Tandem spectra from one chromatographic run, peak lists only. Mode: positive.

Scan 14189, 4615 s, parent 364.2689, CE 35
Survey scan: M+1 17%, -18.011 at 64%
strong (>30%): 345.9313 347.0753 305.2299
medium (5-30%): 203.0211 222.0450 237.1430 323.0335 190.8156 165.1028 184.8694 110.9795 222.8640 328.6657 244.9958 335.2760 355.3998 329.3255 179.0907 209.0540
weak (<5%): 218.9006 175.1649 275.3102

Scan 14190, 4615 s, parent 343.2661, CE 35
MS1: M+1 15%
strong (>30%): 325.2427
weak (<5%): 307.2011

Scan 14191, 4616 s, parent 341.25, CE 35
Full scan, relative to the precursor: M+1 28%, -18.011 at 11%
strong (>30%): 323.2005
weak (<5%): 323.8105 120.8846 168.9489

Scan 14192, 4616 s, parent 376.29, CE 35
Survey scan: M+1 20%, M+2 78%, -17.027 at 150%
strong (>30%): 341.1347 359.2014 364.3957 327.1899
medium (5-30%): 357.9958 345.0756 328.9233 161.1104 311.1203 247.2862 186.8966 316.2141 225.1493 289.0465 123.1535 175.1836 225.7596 344.0092 269.0114 281.1378 213.0529
weak (<5%): 195.1044

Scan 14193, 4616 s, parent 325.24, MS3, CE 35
strong (>30%): 307.3441 247.3178
medium (5-30%): 168.9482 225.1884 165.1085 134.9389 182.9791 143.1475 150.9760 154.8944 283.2833
weak (<5%): 289.2260 108.9967 269.3323 255.1668 173.0855 137.1419 181.2705 251.1402 96.9977 123.1355 195.3082

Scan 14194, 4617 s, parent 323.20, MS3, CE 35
strong (>30%): 305.3817 247.3215
medium (5-30%): 197.0730 295.2330 166.9884 169.0144 307.1885 182.9913 267.1257 205.2309 245.3432 150.9598 211.1513 241.2124 149.0565 119.1968 213.3087 185.9889 285.3856 95.0186 281.4255 171.0549

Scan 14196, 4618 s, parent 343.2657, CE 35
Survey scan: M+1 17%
strong (>30%): 325.3395
weak (<5%): 307.3340

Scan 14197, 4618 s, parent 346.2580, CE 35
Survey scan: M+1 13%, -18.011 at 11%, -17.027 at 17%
strong (>30%): 328.3154 293.2396 329.2019 275.2819
medium (5-30%): 310.2875 298.7006 137.1451 235.0293 179.0783 311.2473 195.1277 145.1315 297.1758 255.1710 233.9732 267.2219 241.1040 167.1769 314.7488 247.8947 210.8271 191.0032

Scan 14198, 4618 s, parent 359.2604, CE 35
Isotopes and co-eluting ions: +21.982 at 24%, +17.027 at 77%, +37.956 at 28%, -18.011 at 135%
strong (>30%): 341.2849
medium (5-30%): 251.2529 323.2194
weak (<5%): 296.3469 329.2372

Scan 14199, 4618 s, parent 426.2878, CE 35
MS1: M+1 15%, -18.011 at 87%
strong (>30%): 314.2706 417.0005 408.2370 213.2141 309.3215 409.3926
medium (5-30%): 189.1379 379.2196 385.2996 332.9287 137.0911 357.0945

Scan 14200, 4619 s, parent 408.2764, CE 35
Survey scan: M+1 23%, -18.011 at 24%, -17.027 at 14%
strong (>30%): 323.3561 341.3463 372.3118 373.0096 336.6791 377.1037 391.3272 265.1757 358.9821 241.1046
medium (5-30%): 145.1847 355.2022 273.2999 367.1591 150.8388 247.0850 347.3992 313.3792 167.0671 380.3973 242.8483 227.0270

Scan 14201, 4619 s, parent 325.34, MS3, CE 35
strong (>30%): 307.2963
medium (5-30%): 247.2045 173.1503 94.8180 151.0865 140.8483 149.0125 169.0456 269.2433 185.0628 211.0031 288.8305 165.2860 115.1556
weak (<5%): 109.0749 155.0281 279.4816 197.1806 233.1517 282.4453 237.4466 241.2789

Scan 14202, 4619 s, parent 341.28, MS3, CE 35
strong (>30%): 323.3605 251.3781
medium (5-30%): 305.3618 247.1193 173.4607 219.0002 177.4243 162.6913 297.5334 241.4503 313.5278
weak (<5%): 187.2209 132.8811 149.0036 151.2871 263.4312 287.3895 199.9707 267.4139 159.1491 244.9128 299.4008

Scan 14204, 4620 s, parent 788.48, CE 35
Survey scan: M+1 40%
strong (>30%): 771.3578
medium (5-30%): 327.3245 529.7039 463.0710 507.0170
weak (<5%): 387.2522 397.2592 744.3806 313.0513 383.1083 641.4356 441.1963 694.4211 595.4871

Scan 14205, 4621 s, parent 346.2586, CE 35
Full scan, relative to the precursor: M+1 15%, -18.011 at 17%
strong (>30%): 328.3385 293.1671 329.1934 311.2593 275.1770 297.1281 205.1613
medium (5-30%): 131.1481 207.0753 279.2002

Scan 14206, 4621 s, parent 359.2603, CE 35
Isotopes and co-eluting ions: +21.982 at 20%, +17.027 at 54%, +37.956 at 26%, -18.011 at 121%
strong (>30%): 341.2995
medium (5-30%): 251.2621 323.1919 265.1969
weak (<5%): 264.1365 315.1877 233.0358 304.1619 135.1437 155.9788 339.1591 214.1082

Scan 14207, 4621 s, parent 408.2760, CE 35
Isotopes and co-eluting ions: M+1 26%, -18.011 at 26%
strong (>30%): 390.2478 391.3192
medium (5-30%): 341.2962 359.1850 372.6670 355.1001 373.3714 232.9254 323.1724 337.2479 224.9082 269.3210 267.9567 278.2662 283.0456 271.1399 157.1761 139.0047 168.9856 377.3628 296.2758
weak (<5%): 183.2036

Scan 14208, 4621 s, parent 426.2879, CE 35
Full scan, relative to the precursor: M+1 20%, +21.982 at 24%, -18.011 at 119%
strong (>30%): 408.4499 407.7177
medium (5-30%): 417.3498 357.2484 390.7624 404.0703 352.2260 385.1755 394.6753 379.6582 383.3259 257.8739 173.0678 218.9751 354.4382 209.0423 271.3101 157.1494 377.1098 289.1468 332.2051 373.2852

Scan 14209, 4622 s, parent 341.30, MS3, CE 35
strong (>30%): 323.2975
medium (5-30%): 233.2405 189.0923 251.2992 149.0724 247.0927 170.9612 271.2257 173.2621
weak (<5%): 134.8567 261.0166 187.3072 249.4262 159.0941 231.1831 282.3879

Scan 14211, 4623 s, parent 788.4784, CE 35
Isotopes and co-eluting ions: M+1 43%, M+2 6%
strong (>30%): 771.2582
medium (5-30%): 403.2139 727.2785
weak (<5%): 752.1741 725.0195 533.4874 762.6130 269.0108 594.0971 459.1082 639.4136 441.1712 503.4352 753.3216 516.1176 397.1837 264.9100 356.8170 491.5202

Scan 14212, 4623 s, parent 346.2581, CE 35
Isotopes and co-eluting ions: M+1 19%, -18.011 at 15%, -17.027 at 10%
strong (>30%): 328.3531 269.2131 154.9782 315.0116 310.3521 311.3521 293.2452 227.1468 275.2025
medium (5-30%): 285.0638 297.2741 219.1884 225.1330 211.1173 288.1730 253.2586 164.8421 112.8975 179.1482 109.0453
weak (<5%): 182.9434

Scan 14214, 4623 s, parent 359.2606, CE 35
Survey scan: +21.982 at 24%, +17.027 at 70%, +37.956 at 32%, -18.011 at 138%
strong (>30%): 341.2448
medium (5-30%): 251.2862 315.2851 323.2123 247.3086
weak (<5%): 166.0780

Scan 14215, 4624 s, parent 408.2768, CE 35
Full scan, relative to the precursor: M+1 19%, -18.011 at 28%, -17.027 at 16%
strong (>30%): 389.9634 391.2584 359.0622 355.3004 323.3719 227.1823 373.0677
medium (5-30%): 371.9438 176.9016 362.1414 269.2615 364.2709 377.0422 287.0729 302.8670 228.2031 159.1477 264.1512 291.2317 297.1243 245.3074 283.3309

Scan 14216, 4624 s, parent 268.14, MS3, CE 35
strong (>30%): 212.0299
medium (5-30%): 252.1229

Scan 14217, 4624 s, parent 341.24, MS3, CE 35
strong (>30%): 323.1612
medium (5-30%): 250.9462 235.2777 135.1913 285.3946 173.1269 182.9532 305.5281 267.2991 247.2217 123.3149 187.2278 296.8593 159.0294 244.9775
weak (<5%): 120.9276 190.8494 239.2417 163.0743 151.3226 233.1404 213.2017

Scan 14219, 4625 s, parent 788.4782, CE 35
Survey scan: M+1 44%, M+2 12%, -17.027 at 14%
strong (>30%): 771.3265
weak (<5%): 401.1492 312.9529 692.1011 667.3795 489.0897 769.5120 683.4214

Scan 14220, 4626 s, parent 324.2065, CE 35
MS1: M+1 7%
strong (>30%): 268.1834
weak (<5%): 212.0301

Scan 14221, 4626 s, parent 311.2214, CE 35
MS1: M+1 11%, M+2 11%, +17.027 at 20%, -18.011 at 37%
strong (>30%): 293.1931
medium (5-30%): 275.1868 194.9199
weak (<5%): 253.2326 211.1015 265.1588 108.9855 169.1506 302.1331 217.1892 154.8653

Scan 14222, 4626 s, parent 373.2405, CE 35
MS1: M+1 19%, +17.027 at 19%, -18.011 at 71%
strong (>30%): 355.3529 279.2189
medium (5-30%): 337.2136 327.0846 297.3249 281.3365 354.2888 338.9322 243.1221 231.1452 276.2825 255.2072
weak (<5%): 229.2783 311.2057 261.2006 261.8868 269.3196 225.1382 329.2910 316.2749 331.9517 323.7254

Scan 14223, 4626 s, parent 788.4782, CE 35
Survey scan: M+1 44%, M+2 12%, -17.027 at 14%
strong (>30%): 771.3561 772.3613
medium (5-30%): 696.4738 309.1140 269.0075 597.0795 261.2406 683.4413
weak (<5%): 578.2154 551.5605 667.7744 301.2772 312.1038 622.3564 623.5463 727.2870 313.1941 489.2388 485.3742 445.1974 354.8621 580.1124

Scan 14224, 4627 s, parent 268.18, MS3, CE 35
strong (>30%): 212.0638
medium (5-30%): 252.2130

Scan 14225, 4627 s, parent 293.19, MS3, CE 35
strong (>30%): 275.2133 249.3081 261.5141 209.3293 257.3722 265.3065
medium (5-30%): 152.9123 195.1845 155.0594 247.4790 151.2842 223.1085

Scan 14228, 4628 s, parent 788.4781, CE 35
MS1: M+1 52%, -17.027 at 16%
strong (>30%): 771.3173 772.3762
medium (5-30%): 668.1841 658.7296 665.7084
weak (<5%): 684.4373 312.9377 446.2120 728.4031 489.0099 570.2657 309.1711 239.0833 353.3232 702.5117

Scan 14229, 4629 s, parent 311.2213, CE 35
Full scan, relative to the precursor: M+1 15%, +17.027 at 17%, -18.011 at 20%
strong (>30%): 293.2475
medium (5-30%): 275.2818 253.0554
weak (<5%): 181.0890 139.0427 196.9383 269.1042 157.0081 168.7986

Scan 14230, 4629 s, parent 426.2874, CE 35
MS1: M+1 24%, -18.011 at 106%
strong (>30%): 267.1423 335.6514 287.2233 227.2349 407.8971
medium (5-30%): 262.2863

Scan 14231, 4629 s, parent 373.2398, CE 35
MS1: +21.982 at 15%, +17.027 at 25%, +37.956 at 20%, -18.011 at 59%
strong (>30%): 355.1988
medium (5-30%): 279.3489 337.2781 311.2920 285.1277 327.1048 265.1587 131.0323 157.0133 338.3419 225.1592 161.0247 222.9594 271.1675 306.2239
weak (<5%): 273.2943 330.8753 312.2824 254.2193 345.3948 203.0488 209.1566

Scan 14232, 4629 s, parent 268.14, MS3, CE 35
strong (>30%): 212.0638
medium (5-30%): 252.2163

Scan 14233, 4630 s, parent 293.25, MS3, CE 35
strong (>30%): 275.2217
medium (5-30%): 235.1886 257.1917 209.3031 229.3431 251.3019 197.0744 179.1173 265.2151 163.1982 164.9559
weak (<5%): 158.7728 161.3388 233.3050 175.4740 146.9505 205.3105 213.1474 136.8913 121.2425 185.2637 94.9238

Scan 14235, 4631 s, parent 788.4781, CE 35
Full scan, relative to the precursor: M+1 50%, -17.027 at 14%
strong (>30%): 771.4014 772.3485
medium (5-30%): 683.3183 356.7920 488.9880
weak (<5%): 445.4130 269.1303 727.5504 456.0483 448.4822 265.0266 310.3226 535.1501 250.1690 341.0777 666.6478

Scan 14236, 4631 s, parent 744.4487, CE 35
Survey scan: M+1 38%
strong (>30%): 727.2680
medium (5-30%): 403.4145 681.1259 343.3757 533.0353 265.2834 683.3737
weak (<5%): 324.9948 357.3492 445.5172 576.0172 353.0368 595.2374 297.0246

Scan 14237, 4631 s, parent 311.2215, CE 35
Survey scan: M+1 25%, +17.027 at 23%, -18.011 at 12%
strong (>30%): 293.2721
medium (5-30%): 275.2063 253.0599
weak (<5%): 302.3573 226.9985

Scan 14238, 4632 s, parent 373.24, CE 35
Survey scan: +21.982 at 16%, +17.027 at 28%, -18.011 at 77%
strong (>30%): 355.2867 281.3319 279.3040
medium (5-30%): 327.3069 364.4451 337.1206 243.2182 216.2010 201.0308 319.0757 203.0697 365.8640 192.1307 240.1208
weak (<5%): 123.1666 239.0654 225.1778 306.0228 155.0190 191.0434 343.3387 234.9063

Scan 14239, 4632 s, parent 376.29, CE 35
strong (>30%): 341.3723 358.8062 357.8905
medium (5-30%): 345.1877 327.1970 359.4260 210.1861 323.3628 170.9360 164.9189 113.1116 228.8347 315.1500 309.2778 199.1171 330.1002 177.1594 194.1145 280.0365 286.0609 183.0784 274.0652

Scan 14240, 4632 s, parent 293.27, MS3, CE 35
strong (>30%): 275.2253 235.1231
medium (5-30%): 257.4429 140.9484 173.1469 134.9908 139.1969 153.2221 194.9510 251.1906 183.4020 163.1450 211.1367 284.8198 125.0480 239.2015 193.5152 203.2545
weak (<5%): 109.3512 248.9453 209.2050 207.1760

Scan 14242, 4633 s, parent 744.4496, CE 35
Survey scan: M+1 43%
strong (>30%): 727.3786
medium (5-30%): 726.6841 269.1652 533.2355
weak (<5%): 683.4341 623.4707 595.2360 621.1472 305.2904 396.9685 313.0414 581.8472 551.6918 640.5198 639.2772

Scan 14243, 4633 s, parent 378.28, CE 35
strong (>30%): 360.1726 361.1853 342.9755
medium (5-30%): 369.2409 289.2120 163.1041 292.1619 347.0348 337.1362 185.1364 328.8752 311.1207 302.0301 318.0201 150.1231 221.2402 288.1823 211.0408 358.1174 131.0976 179.1945 141.0253

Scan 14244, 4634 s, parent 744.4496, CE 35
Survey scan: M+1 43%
strong (>30%): 728.2882 727.2466
medium (5-30%): 446.1526 358.3652 491.4808 640.4100 580.2535 270.2928 633.7083 489.0384 579.2806 685.4715 492.2022 623.1304 475.0452 712.6683 387.2451
weak (<5%): 366.9996 299.9165 684.3712 448.2784 254.9178

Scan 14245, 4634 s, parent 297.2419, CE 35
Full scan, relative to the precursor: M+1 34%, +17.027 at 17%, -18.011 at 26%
strong (>30%): 279.1535
medium (5-30%): 239.1927 261.2947
weak (<5%): 197.0249 237.2159 182.9611 122.9742 203.0738

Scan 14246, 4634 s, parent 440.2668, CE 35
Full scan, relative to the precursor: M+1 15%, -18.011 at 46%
strong (>30%): 422.2454 405.1681 386.8734 379.4404 380.9505
medium (5-30%): 390.3800 236.8922 369.1261 395.2957 206.9637 198.9348 223.0568 235.1755 391.6900 175.0948 385.8912 423.4944 362.2989 173.1647

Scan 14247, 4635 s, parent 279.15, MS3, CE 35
strong (>30%): 261.2721 221.2490 243.3550
medium (5-30%): 237.1827 137.1220 161.1239 183.0165 173.3191 94.9728 251.2917 121.0299 154.9052 189.2002 203.2596 167.1020 96.8516 233.2659 85.0650 187.3654 149.0388 207.2439 98.7105

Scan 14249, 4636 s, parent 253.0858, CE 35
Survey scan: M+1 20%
strong (>30%): 150.9040 235.0233
medium (5-30%): 225.0774 238.0274 217.1709 211.1171 129.0053 223.2169 197.1595 251.2213
weak (<5%): 165.1608 193.9869 134.8819 189.1522 167.1685 169.0410 179.0793 102.9569 239.0204 182.9439 104.1100 176.9859

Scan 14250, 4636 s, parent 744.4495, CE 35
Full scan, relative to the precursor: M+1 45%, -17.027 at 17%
strong (>30%): 727.3587
weak (<5%): 623.1481 709.3736 343.3454 639.3161 313.1587 401.2275 533.0455 353.2615 309.1750 387.2913

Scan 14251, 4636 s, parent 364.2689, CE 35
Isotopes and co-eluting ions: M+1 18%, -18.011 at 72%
strong (>30%): 305.2255 346.1039 347.2167
medium (5-30%): 277.1648 139.0348 275.1952 354.9755 125.1538 334.6571 165.1095 329.1750 107.0609 137.0327 328.2897 294.0064 120.9603 133.1067 295.2009 156.8634 131.1388 148.9023 315.0867

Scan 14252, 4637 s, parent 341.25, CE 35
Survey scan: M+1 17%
strong (>30%): 323.2965
weak (<5%): 305.3627 120.9643 231.2379

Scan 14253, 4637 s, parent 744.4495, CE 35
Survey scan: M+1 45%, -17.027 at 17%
strong (>30%): 728.4943 727.8705
medium (5-30%): 706.7566 445.0679 490.2314 271.3266 684.5447 639.2675 530.4443 472.8610 504.3589 305.0703 401.2857
weak (<5%): 353.0652

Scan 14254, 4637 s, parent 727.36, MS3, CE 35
strong (>30%): 623.2858 223.1642 564.0153 411.5306 278.8902 533.5411
medium (5-30%): 397.3679 537.2961 683.4543 269.2451 621.2872 383.2452 401.2671 709.3773 303.3380 488.7256 467.1695 441.2214 490.6600 253.9874 337.2583 297.3257

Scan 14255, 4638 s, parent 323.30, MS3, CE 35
strong (>30%): 305.3272 245.3005 247.1987 183.0958
medium (5-30%): 287.2362 168.9999 136.9623 118.7070 239.2717 149.4069 135.1284 180.8788 196.9308 279.0398 265.3112 307.5280 184.8478 120.8978 167.0330 129.0323 205.1492 243.4491

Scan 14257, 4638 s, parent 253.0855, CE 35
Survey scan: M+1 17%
strong (>30%): 235.1856 151.0202 238.1844
medium (5-30%): 129.0853 179.1893 225.1412 193.2038 209.8920 126.9743 197.1803 185.1188 158.8126 147.0551 137.0319 238.9752
weak (<5%): 191.1965 236.1689 208.9712 180.2291 153.9767 81.0908 169.1883

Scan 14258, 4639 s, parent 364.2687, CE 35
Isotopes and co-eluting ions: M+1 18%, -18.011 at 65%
strong (>30%): 305.0375 347.1811 346.0472
medium (5-30%): 277.0922 329.1224 209.2326 203.1365 121.0641 146.9471 195.1129 191.1981 210.9543 161.1155 207.1866 251.2985 172.8001 115.0477 126.9313 140.8552 135.1419 241.3010 125.0202

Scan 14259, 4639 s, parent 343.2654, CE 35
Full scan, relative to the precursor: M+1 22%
strong (>30%): 325.3524
weak (<5%): 307.3553

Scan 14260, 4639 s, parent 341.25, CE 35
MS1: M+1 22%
strong (>30%): 323.3091
weak (<5%): 135.0165 305.3137 120.9525

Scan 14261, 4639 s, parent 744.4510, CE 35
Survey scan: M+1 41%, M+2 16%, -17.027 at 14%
strong (>30%): 728.4379 727.7907
medium (5-30%): 485.2267
weak (<5%): 640.3774 529.2130 269.1925 441.1132 621.2640 624.2697 397.0652 327.0847 339.1561 662.8719 263.9756 534.1866 710.4831 401.1224 314.1010 270.1601 684.2156 492.3860 499.5061

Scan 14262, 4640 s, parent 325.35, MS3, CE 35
strong (>30%): 307.3287
medium (5-30%): 247.1616 269.3097 225.2315 155.0088 183.1439 94.8129 108.9366 151.0755 121.2530 239.3025 140.9958 123.0099 168.9887
weak (<5%): 171.0247 149.2046 129.0213 165.1501 199.0070 215.0508 197.2382 223.1093

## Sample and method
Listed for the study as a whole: food metagenome, blank sample
MS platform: LTQ-FT (Thermo Fisher Scientific)
Sample: organism: food metagenome; food: Yogurt
Data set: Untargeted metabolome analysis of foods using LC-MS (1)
